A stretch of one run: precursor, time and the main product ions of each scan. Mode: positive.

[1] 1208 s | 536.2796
147.0203 -- 7,
147.1168 -- 4,
148.0231 -- 2,
148.1201 -- 3,
149.0447 -- 21,
165.0306 -- 3,
167.0553 -- 5,
184.0729 -- 9,
221.0846 -- 3,
225.0433 -- 3,
244.9971 -- 24,
246.0004 -- 11,
247.0017 -- 15,
281.0508 -- 20,
299.0613 -- 30,
321.0290 -- 11,
322.0317 -- 15,
323.0332 -- 19,
344.9756 -- 12,
359.0273 -- 3,
377.0905 -- 8,
378.0947 -- 32,
379.0965 -- 40,
415.0361 -- 3,
433.1523 -- 7,
434.1568 -- 42,
435.1592 -- 100

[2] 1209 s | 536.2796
280.9992 -- 6,
433.1309 -- 9,
434.1464 -- 46,
435.1406 -- 100,
435.9304 -- 2,
479.1819 -- 3,
480.2539 -- 11,
490.2298 -- 3,
491.2030 -- 10,
503.0721 -- 8,
519.0919 -- 23

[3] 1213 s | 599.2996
302.1975 -- 22,
305.2082 -- 10,
311.1224 -- 17,
313.2889 -- 70,
319.2362 -- 29,
339.3127 -- 23,
341.4067 -- 4,
359.3376 -- 12,
371.3838 -- 13,
410.1549 -- 10,
444.4240 -- 14,
459.4925 -- 14,
472.3755 -- 15,
501.3744 -- 13,
503.3803 -- 13,
513.7437 -- 9,
525.0203 -- 6,
535.6685 -- 11,
539.3415 -- 12,
540.4214 -- 9,
541.0340 -- 10,
543.4269 -- 50,
553.2448 -- 100,
556.3908 -- 6,
581.1373 -- 61

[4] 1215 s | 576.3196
133.0327 -- 2,
235.1927 -- 2,
397.2253 -- 9,
411.2576 -- 3,
433.1306 -- 3,
478.5167 -- 2,
513.3438 -- 2,
518.3780 -- 3,
531.3153 -- 100,
558.5072 -- 11,
559.3870 -- 4

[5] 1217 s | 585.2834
211.0546 -- 8,
261.0609 -- 16,
273.1550 -- 14,
283.1848 -- 9,
339.3233 -- 15,
356.9275 -- 12,
407.2842 -- 9,
439.3475 -- 7,
443.4218 -- 7,
444.3196 -- 8,
449.4192 -- 19,
454.7352 -- 13,
461.3130 -- 10,
486.4574 -- 9,
487.3054 -- 10,
492.0932 -- 7,
498.3094 -- 9,
500.0622 -- 11,
503.4781 -- 24,
509.3186 -- 9,
511.3552 -- 12,
512.4249 -- 9,
521.5594 -- 8,
522.4141 -- 31,
524.6010 -- 31,
525.4010 -- 11,
527.2373 -- 36,
532.3731 -- 8,
539.5643 -- 27,
540.5111 -- 55,
550.5062 -- 8,
553.5686 -- 16,
566.6251 -- 30,
567.5208 -- 100,
568.3678 -- 47,
576.5826 -- 11

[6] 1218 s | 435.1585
171.0694 -- 5,
210.9637 -- 3,
216.1154 -- 2,
217.1329 -- 3,
223.0594 -- 2,
225.0648 -- 4,
228.9635 -- 5,
244.9899 -- 6,
245.9194 -- 4,
247.0070 -- 8,
278.9978 -- 5,
280.1584 -- 6,
281.0439 -- 15,
320.9254 -- 15,
321.9507 -- 8,
322.8958 -- 40,
324.8782 -- 12,
335.1600 -- 7,
337.1183 -- 14,
377.1144 -- 5,
378.0432 -- 28,
379.0391 -- 100,
417.3992 -- 6,
418.3534 -- 5,
435.1621 -- 74

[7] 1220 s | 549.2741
104.1069 -- 50,
105.1100 -- 7,
120.9666 -- 3,
128.9532 -- 3,
184.0730 -- 100,
185.0766 -- 16,
207.9980 -- 14,
342.3077 -- 13,
444.2556 -- 11,
461.2643 -- 6,
462.2658 -- 40,
531.3613 -- 5,
549.2820 -- 4

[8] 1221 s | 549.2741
184.0250 -- 37,
185.0950 -- 8,
207.9925 -- 9,
219.1636 -- 4,
292.1252 -- 4,
305.1698 -- 4,
342.2679 -- 6,
376.4241 -- 3,
382.3027 -- 3,
443.3116 -- 20,
444.2655 -- 39,
461.3020 -- 10,
462.1871 -- 35,
464.1371 -- 3,
506.4833 -- 3,
530.3245 -- 65,
531.3182 -- 100,
532.3522 -- 3

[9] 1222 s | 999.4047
455.1013 -- 17,
511.1650 -- 100,
943.3469 -- 12

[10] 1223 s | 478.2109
185.0558 -- 2,
341.3276 -- 12,
342.3173 -- 7,
415.3462 -- 2,
420.2810 -- 2,
433.1967 -- 100,
434.4545 -- 2,
460.4220 -- 9,
461.2715 -- 4

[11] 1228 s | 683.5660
170.0594 -- 8,
172.1483 -- 23,
193.0581 -- 5,
194.9582 -- 31,
210.1522 -- 23,
261.1973 -- 5,
265.2978 -- 6,
276.1378 -- 16,
277.1418 -- 10,
278.3361 -- 8,
292.2776 -- 16,
294.2362 -- 100,
296.3074 -- 10,
313.2779 -- 5,
316.2260 -- 26,
325.2579 -- 6,
328.1578 -- 11,
346.2351 -- 8,
354.3711 -- 19,
369.3789 -- 9,
467.3376 -- 8,
498.4803 -- 6,
542.5258 -- 7,
563.7489 -- 5,
585.8956 -- 6,
595.3831 -- 12,
596.4150 -- 23,
607.5676 -- 17,
620.3773 -- 6,
622.2910 -- 6,
623.3436 -- 10,
624.3801 -- 16,
625.4785 -- 100,
627.4120 -- 8,
652.2993 -- 10,
665.4321 -- 17

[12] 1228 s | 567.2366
92.1303 -- 8,
128.0255 -- 7,
134.8756 -- 9,
147.0010 -- 9,
153.9526 -- 8,
167.9793 -- 63,
172.0956 -- 13,
184.0726 -- 46,
205.0086 -- 9,
313.2719 -- 21,
314.2775 -- 30,
319.3766 -- 8,
421.9821 -- 8,
465.2338 -- 40,
482.2563 -- 14,
495.3809 -- 9,
509.2785 -- 100,
523.2311 -- 15

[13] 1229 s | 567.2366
116.9632 -- 3,
142.0664 -- 4,
184.1218 -- 14,
313.3520 -- 21,
314.3155 -- 36,
339.1625 -- 3,
340.0894 -- 5,
365.2977 -- 5,
378.1868 -- 3,
412.2591 -- 4,
423.3765 -- 4,
426.3580 -- 7,
433.3392 -- 6,
436.4427 -- 12,
437.3003 -- 17,
439.5389 -- 3,
454.3718 -- 12,
455.3858 -- 72,
482.2667 -- 6,
482.8903 -- 4,
485.3203 -- 6,
496.3272 -- 12,
497.3333 -- 6,
503.4292 -- 6,
504.3647 -- 8,
509.2503 -- 100,
510.0310 -- 3,
511.3706 -- 9,
521.4333 -- 5,
522.4072 -- 8,
531.3812 -- 5,
532.5054 -- 5,
548.3815 -- 21,
549.3753 -- 34,
550.3056 -- 4,
555.5255 -- 4

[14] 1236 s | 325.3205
111.1493 -- 5,
123.0674 -- 4,
137.1130 -- 3,
171.1054 -- 2,
189.0645 -- 2,
233.2154 -- 5,
240.1467 -- 3,
251.1964 -- 8,
253.3040 -- 39,
265.2846 -- 6,
267.3053 -- 7,
269.0466 -- 11,
278.1663 -- 4,
279.2502 -- 14,
280.2400 -- 100,
281.8820 -- 2,
284.1966 -- 4,
289.1914 -- 3,
293.2477 -- 2,
307.3018 -- 41

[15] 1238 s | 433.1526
171.1302 -- 3,
208.9240 -- 6,
210.9581 -- 8,
215.0920 -- 5,
223.0857 -- 3,
244.9464 -- 9,
279.0959 -- 7,
318.8719 -- 9,
320.9103 -- 88,
322.8828 -- 57,
323.6771 -- 2,
335.1958 -- 6,
377.0945 -- 100,
378.1366 -- 3,
415.3566 -- 4,
416.3416 -- 12

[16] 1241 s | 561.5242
245.2121 -- 5,
246.1604 -- 12,
247.2493 -- 4,
263.2726 -- 8,
264.2180 -- 10,
265.1950 -- 6,
280.2036 -- 43,
281.2110 -- 100,
282.2096 -- 41,
364.2407 -- 9,
365.3036 -- 19,
461.3029 -- 4,
488.3316 -- 3,
501.3677 -- 3,
543.5087 -- 7,
544.3871 -- 6

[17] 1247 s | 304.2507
121.0965 -- 3,
151.0182 -- 3,
154.1051 -- 3,
163.0595 -- 3,
208.1286 -- 2,
243.1447 -- 9,
245.1736 -- 4,
258.1978 -- 6,
262.2247 -- 6,
269.1770 -- 13,
287.3019 -- 28,
304.2498 -- 100

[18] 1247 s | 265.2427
68.0089 -- 3,
120.1194 -- 4,
122.0994 -- 4,
123.1518 -- 7,
124.0940 -- 7,
128.1330 -- 2,
134.0461 -- 3,
139.1295 -- 6,
149.0940 -- 9,
150.0625 -- 9,
151.1889 -- 3,
165.1825 -- 9,
166.1772 -- 2,
167.0663 -- 8,
168.1862 -- 3,
176.1305 -- 3,
179.1574 -- 3,
247.1938 -- 100

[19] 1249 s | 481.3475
167.9967 -- 14,
222.1193 -- 9,
337.2803 -- 7,
367.3699 -- 6,
383.8065 -- 9,
396.3552 -- 12,
421.3098 -- 100,
463.3693 -- 23,
468.0567 -- 7

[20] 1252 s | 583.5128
219.2040 -- 4,
266.9828 -- 7,
283.1988 -- 5,
287.2037 -- 7,
295.3102 -- 5,
304.2263 -- 27,
312.1208 -- 4,
318.9870 -- 6,
341.2674 -- 20,
395.3696 -- 5,
402.8750 -- 6,
425.1909 -- 5,
441.2808 -- 12,
442.3264 -- 100,
443.3589 -- 23,
444.2413 -- 5,
451.0313 -- 5,
453.2156 -- 5,
463.8402 -- 4,
465.3110 -- 15,
473.1744 -- 34,
474.2503 -- 7,
481.4407 -- 4,
485.3889 -- 5,
498.2379 -- 10,
502.4205 -- 5,
509.4550 -- 6,
523.3602 -- 13,
538.4295 -- 4,
539.3664 -- 7,
547.3438 -- 7,
564.6398 -- 6,
565.2941 -- 66,
566.3707 -- 13,
574.5612 -- 6,
577.5782 -- 7

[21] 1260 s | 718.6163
131.0850 -- 8,
133.0849 -- 12,
142.0264 -- 8,
159.0801 -- 58,
161.8644 -- 5,
184.0730 -- 83,
198.0681 -- 6,
201.0902 -- 16,
257.1264 -- 6,
280.2235 -- 7,
280.6984 -- 8,
302.2462 -- 11,
310.6677 -- 6,
317.2391 -- 5,
335.9364 -- 5,
341.3035 -- 74,
421.2701 -- 8,
490.2579 -- 7,
541.3882 -- 100,
559.3991 -- 80,
632.3589 -- 9,
664.3929 -- 10,
682.4093 -- 36,
700.4122 -- 15

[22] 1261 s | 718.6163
183.9566 -- 15,
280.0617 -- 5,
296.0544 -- 5,
329.0509 -- 8,
395.2057 -- 5,
435.2173 -- 7,
439.1510 -- 7,
440.3019 -- 4,
467.5533 -- 5,
482.2624 -- 16,
487.3881 -- 4,
508.4021 -- 5,
527.4530 -- 5,
532.3961 -- 4,
541.4762 -- 10,
573.3394 -- 7,
577.3586 -- 17,
598.3156 -- 4,
603.3042 -- 7,
606.4776 -- 4,
617.1468 -- 4,
620.4462 -- 7,
631.3153 -- 4,
655.6447 -- 8,
657.4421 -- 13,
658.4777 -- 6,
659.4657 -- 32,
660.8472 -- 8,
663.0416 -- 5,
674.5000 -- 8,
675.4399 -- 11,
682.4576 -- 35,
686.4778 -- 5,
690.6160 -- 4,
700.3993 -- 100,
701.5508 -- 28

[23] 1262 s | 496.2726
104.1069 -- 41,
184.0730 -- 100,
217.0183 -- 3,
478.3279 -- 11

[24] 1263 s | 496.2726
104.0958 -- 3,
137.0902 -- 2,
184.1167 -- 10,
192.1598 -- 6,
197.0860 -- 2,
198.2262 -- 2,
216.8509 -- 6,
233.9570 -- 3,
267.3041 -- 5,
342.6816 -- 3,
372.2681 -- 3,
385.2521 -- 3,
424.4824 -- 3,
440.1743 -- 13,
440.8367 -- 3,
477.3050 -- 5,
478.2941 -- 100,
479.3640 -- 11,
481.0883 -- 5

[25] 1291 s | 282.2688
181.2231 -- 2,
245.2437 -- 3,
246.2758 -- 6,
247.1830 -- 41,
264.2058 -- 16,
265.1941 -- 100

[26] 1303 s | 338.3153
123.9781 -- 12,
163.1791 -- 14,
164.0018 -- 3,
167.1608 -- 16,
168.0244 -- 5,
172.0718 -- 11,
179.1484 -- 7,
180.9957 -- 13,
221.0311 -- 4,
225.9794 -- 4,
241.9879 -- 21,
247.1861 -- 6,
252.9400 -- 16,
254.0547 -- 22,
263.2019 -- 15,
264.1199 -- 16,
267.2903 -- 13,
280.1330 -- 18,
285.1147 -- 5,
288.3232 -- 7,
293.1239 -- 32,
302.1750 -- 35,
303.2312 -- 8,
306.1962 -- 12,
308.3285 -- 19,
310.1520 -- 4,
315.1937 -- 12,
320.2229 -- 89,
321.2784 -- 100,
322.1777 -- 18

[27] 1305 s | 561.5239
164.9785 -- 7,
218.1156 -- 5,
245.2012 -- 7,
246.1209 -- 16,
255.2198 -- 7,
263.2720 -- 10,
265.2700 -- 5,
265.8826 -- 5,
280.2320 -- 39,
281.2983 -- 100,
282.1644 -- 67,
291.0669 -- 6,
318.2822 -- 7,
365.2923 -- 5,
389.4466 -- 7,
408.3849 -- 9,
409.1020 -- 6,
421.7971 -- 5,
429.1882 -- 6,
443.2254 -- 8,
459.0956 -- 6,
476.0804 -- 8,
476.7771 -- 5,
479.1310 -- 6,
499.4094 -- 7,
501.2848 -- 12,
503.3205 -- 27,
512.3922 -- 7,
515.2430 -- 15,
516.4584 -- 23,
518.3610 -- 8,
519.0364 -- 9,
526.4598 -- 6,
533.4479 -- 9,
543.3901 -- 58,
544.4366 -- 43

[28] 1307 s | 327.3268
127.0382 -- 5,
139.0177 -- 4,
149.1680 -- 2,
163.1722 -- 4,
170.2053 -- 5,
175.0571 -- 5,
176.1796 -- 2,
183.1915 -- 4,
185.1855 -- 3,
192.0945 -- 3,
195.1715 -- 3,
197.0782 -- 9,
211.0189 -- 5,
214.9984 -- 6,
223.7735 -- 3,
225.1359 -- 4,
227.1698 -- 2,
250.9164 -- 54,
253.2353 -- 4,
254.2388 -- 8,
255.1563 -- 4,
257.1505 -- 2,
267.1546 -- 16,
268.3021 -- 6,
271.1600 -- 17,
272.2397 -- 3,
281.0550 -- 15,
282.2199 -- 100,
283.1290 -- 2,
285.1882 -- 5,
292.2354 -- 24,
296.2066 -- 3,
309.1839 -- 27,
310.2438 -- 36,
318.7683 -- 6

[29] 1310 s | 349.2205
142.1771 -- 3,
144.1513 -- 3,
170.1173 -- 13,
206.0601 -- 2,
208.0081 -- 33,
265.3062 -- 4,
266.0919 -- 39,
331.1738 -- 8,
332.1340 -- 100,
332.9340 -- 2

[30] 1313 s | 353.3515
165.1697 -- 3,
167.1748 -- 3,
189.0825 -- 2,
191.1743 -- 4,
193.1042 -- 4,
200.0264 -- 4,
203.2231 -- 7,
221.1923 -- 2,
223.0269 -- 5,
233.2928 -- 5,
235.2144 -- 8,
241.0712 -- 2,
245.2543 -- 6,
263.2064 -- 47,
264.2422 -- 4,
281.2354 -- 36,
283.0087 -- 5,
293.3186 -- 6,
296.3676 -- 4,
297.1579 -- 4,
307.2171 -- 10,
311.1942 -- 4,
318.3723 -- 6,
335.3053 -- 100,
336.3745 -- 74,
337.2376 -- 3

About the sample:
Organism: Mus musculus
Acquired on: LTQ Orbitrap Velos
Study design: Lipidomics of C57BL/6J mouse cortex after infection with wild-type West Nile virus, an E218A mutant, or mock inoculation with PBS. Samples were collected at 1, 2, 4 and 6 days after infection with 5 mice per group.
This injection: method: LC-MS/MS lipidomics, positive mode, C18 150 mm; material: brain cortex; strain: C57BL/6J; time: 1 days; extract: MPLEx chloroform/methanol, lipid phase; treatment: wild-type West Nile virus
Title: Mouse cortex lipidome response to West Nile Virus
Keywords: omics, lipidomics, WNV
MassIVE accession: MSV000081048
